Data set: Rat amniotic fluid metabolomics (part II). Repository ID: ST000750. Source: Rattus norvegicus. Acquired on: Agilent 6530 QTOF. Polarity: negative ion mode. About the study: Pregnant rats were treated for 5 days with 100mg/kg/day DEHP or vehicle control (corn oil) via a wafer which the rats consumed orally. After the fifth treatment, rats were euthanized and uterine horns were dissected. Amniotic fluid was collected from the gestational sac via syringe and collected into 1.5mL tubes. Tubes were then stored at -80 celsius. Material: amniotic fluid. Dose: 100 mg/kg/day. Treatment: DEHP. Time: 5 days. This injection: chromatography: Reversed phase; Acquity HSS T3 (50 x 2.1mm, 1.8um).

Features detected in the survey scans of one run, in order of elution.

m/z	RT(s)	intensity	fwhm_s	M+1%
584.229	1294	1.8e3	3	29
648.275	1294	1.3e3	3	-
570.259	1294	1.2e3	3	-
281.865	1294	1.0e3	12	-
642.257	1295	1.6e3	3	29
271.835	1295	1.3e3	35	-
215.871	1295	1.2e3	36	-
260.910	1295	1.1e3	38	-
281.862	1295	1.1e3	16	-
536.301	1295	2.6e3	5	-
536.298	1296	2.0e3	5	-
175.958	1296	1.3e3	44	-
219.847	1296	1.1e3	17	-
164.837	1296	9.6e2	37	-
562.313	1296	2.4e3	4	33
586.313	1296	1.7e3	3	29
246.885	1296	1.1e3	9	-
424.245	1296	9.4e2	4	28
339.216	1297	1.0e3	4	-
316.947	1297	9.9e2	52	-
440.888	1298	1.5e3	169	-
269.212	1298	1.5e3	5	-
311.220	1298	1.0e3	4	-
224.062	1299	1.1e3	14	-
498.269	1299	1.0e3	3	-
527.194	1300	1.7e3	4	33
659.145	1300	1.5e3	4	48
299.151	1300	9.1e2	7	-
450.260	1301	1.8e3	5	-
279.868	1301	1.2e3	5	-
482.877	1301	9.2e2	19	-
246.887	1302	1.1e3	13	-
178.952	1302	9.3e2	20	-
260.907	1302	1.1e3	4	-
397.239	1303	3.0e3	3	28
284.878	1303	9.7e2	15	-
589.231	1303	1.2e3	4	-
521.242	1304	2.0e3	4	35
449.244	1304	1.9e3	3	-
285.243	1304	1.2e3	6	-
528.284	1304	2.1e3	9	-
606.300	1304	1.5e3	3	-
203.884	1305	1.0e3	4	-
267.157	1305	1.7e3	4	-
465.102	1305	1.1e3	4	-
247.168	1305	1.0e3	3	-
299.094	1306	4.1e3	4	-
318.069	1306	2.4e3	3	-
299.146	1306	1.9e3	4	-
397.116	1306	1.9e3	5	-
576.285	1306	1.4e3	4	50
654.302	1306	9.7e2	4	-
329.125	1306	3.5e3	4	-
328.098	1306	2.7e3	4	-
320.068	1306	1.1e3	2	-
416.338	1306	9.2e2	4	-
552.285	1307	2.3e3	4	27
179.055	1307	9.5e2	13	-
295.227	1307	1.2e3	10	-
498.262	1308	2.9e3	3	32
284.224	1308	2.3e3	3	-
383.258	1308	2.8e3	4	25
366.212	1308	2.8e3	3	-
410.271	1309	4.3e3	3	31
243.196	1309	3.3e3	4	-
285.242	1309	2.6e3	9	23
526.315	1309	1.8e3	4	36
474.262	1309	1.6e3	4	-
365.141	1309	1.4e3	22	-
235.170	1309	3.0e3	3	-
424.284	1309	2.8e3	3	-
233.861	1309	1.9e3	27	-
203.886	1309	1.3e3	21	-
297.238	1310	3.9e3	13	25
162.839	1310	2.2e3	75	14
311.174	1310	1.2e3	3	-
658.245	1310	1.0e3	4	-
530.285	1310	4.4e3	9	31
298.156	1310	4.1e3	24	-
610.245	1310	2.1e3	8	43
674.289	1310	1.9e3	7	40
264.160	1310	1.5e3	4	-
804.245	1310	1.0e3	8	-
530.288	1311	3.4e3	4	39
207.836	1311	2.2e3	59	-
269.211	1311	1.5e3	5	-
235.858	1311	1.3e3	97	-
255.820	1311	9.8e2	3	-
378.918	1312	1.9e3	19	-
201.889	1312	2.1e3	60	-
299.152	1312	1.5e3	14	-
257.818	1312	1.1e3	7	-
293.210	1313	2.8e3	3	-
269.839	1313	1.5e3	17	-
368.890	1313	9.6e2	11	-
621.320	1313	2.8e3	4	37
102.948	1313	2.8e3	5	-
429.300	1313	2.8e3	3	32
495.279	1313	1.1e3	23	-
281.863	1313	1.0e3	19	-
